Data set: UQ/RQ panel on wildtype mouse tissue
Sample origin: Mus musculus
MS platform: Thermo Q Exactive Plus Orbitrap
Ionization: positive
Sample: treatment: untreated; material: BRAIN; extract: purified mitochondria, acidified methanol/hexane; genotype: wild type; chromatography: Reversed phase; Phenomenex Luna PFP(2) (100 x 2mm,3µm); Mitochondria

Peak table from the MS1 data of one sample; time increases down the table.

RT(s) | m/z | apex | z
21 | 760.872 | 5.2e4 | -
21 | 943.483 | 3.9e4 | 1
21 | 882.514 | 6.8e4 | -
21 | 846.478 | 6.8e4 | -
21 | 768.928 | 4.8e4 | -
21 | 703.563 | 4.5e4 | -
21 | 773.582 | 3.9e4 | -
21 | 813.526 | 7.2e4 | -
22 | 818.576 | 4.8e4 | -
22 | 862.513 | 4.5e4 | -
22 | 876.541 | 1.0e5 | -
22 | 890.461 | 5.1e4 | -
22 | 821.612 | 4.0e4 | -
22 | 830.480 | 1.1e5 | -
22 | 812.521 | 1.2e5 | -
22 | 880.519 | 7.5e4 | -
22 | 907.587 | 5.2e4 | -
22 | 813.542 | 9.3e4 | -
22 | 928.579 | 4.8e4 | -
22 | 820.590 | 7.5e4 | 1
22 | 776.321 | 5.8e4 | -
23 | 880.501 | 8.1e4 | -
23 | 877.520 | 5.2e4 | -
23 | 803.577 | 6.6e4 | -
23 | 704.550 | 5.5e4 | -
23 | 820.608 | 9.4e4 | -
23 | 731.872 | 5.2e4 | -
23 | 878.549 | 4.7e4 | -
23 | 674.424 | 3.9e4 | -
23 | 847.481 | 3.8e4 | -
23 | 813.523 | 7.4e4 | -
23 | 828.523 | 6.5e4 | -
24 | 663.454 | 6.8e4 | -
24 | 926.520 | 3.9e4 | -
24 | 867.477 | 3.9e4 | -
24 | 831.557 | 8.7e4 | -
24 | 663.456 | 5.9e4 | -
24 | 903.573 | 5.1e4 | -
24 | 812.522 | 1.1e5 | -
24 | 846.481 | 5.6e4 | -
24 | 844.509 | 5.3e4 | -
24 | 703.557 | 5.0e4 | -
24 | 839.542 | 8.1e4 | 1
24 | 856.517 | 9.6e4 | -
24 | 703.565 | 4.7e4 | -
24 | 768.179 | 4.2e4 | -
25 | 704.560 | 5.0e4 | -
25 | 862.520 | 4.0e4 | -
25 | 721.140 | 8.0e4 | -
25 | 851.264 | 1.3e5 | 1
25 | 833.251 | 6.9e4 | 1
25 | 828.294 | 1.4e5 | -
25 | 860.320 | 6.7e4 | 1
25 | 705.177 | 5.8e4 | -
25 | 655.829 | 3.7e4 | -
25 | 811.254 | 3.7e4 | -
25 | 769.846 | 4.3e4 | -
26 | 839.532 | 6.0e4 | -
26 | 871.248 | 1.6e5 | -
26 | 901.209 | 1.2e5 | 1
26 | 869.273 | 9.1e4 | 1
26 | 891.270 | 6.1e4 | -
26 | 635.177 | 4.9e4 | -
26 | 758.227 | 9.5e4 | -
26 | 759.178 | 4.8e4 | -
26 | 768.929 | 3.8e4 | -
26 | 983.603 | 3.8e4 | -
26 | 715.210 | 6.8e4 | -
26 | 776.789 | 5.8e4 | -
26 | 742.162 | 5.3e4 | -
26 | 731.179 | 4.3e4 | -
26 | 853.244 | 4.2e4 | -
26 | 830.576 | 1.5e5 | -
26 | 614.684 | 9.9e4 | -
26 | 729.213 | 9.7e4 | -
26 | 705.190 | 8.6e4 | -
26 | 749.874 | 7.3e4 | 2
26 | 738.157 | 4.8e4 | -
26 | 691.191 | 8.9e4 | -
26 | 872.254 | 5.7e4 | 1
26 | 876.552 | 5.6e4 | -
26 | 785.238 | 1.1e5 | -
26 | 840.570 | 5.1e4 | -
26 | 721.248 | 1.0e5 | -
26 | 745.844 | 8.3e4 | -
26 | 605.175 | 7.2e4 | -
26 | 615.181 | 6.0e4 | -
26 | 746.364 | 5.5e4 | -
26 | 663.824 | 3.9e4 | -
27 | 838.532 | 1.8e5 | -
27 | 884.751 | 1.4e5 | 2
27 | 696.722 | 5.5e4 | -
27 | 682.226 | 5.4e4 | -
27 | 758.865 | 5.2e4 | -
27 | 965.283 | 3.9e4 | -
27 | 878.333 | 1.5e5 | -
27 | 705.204 | 1.1e5 | -
27 | 629.179 | 8.0e4 | -
27 | 757.864 | 6.5e4 | -
27 | 703.562 | 6.1e4 | -
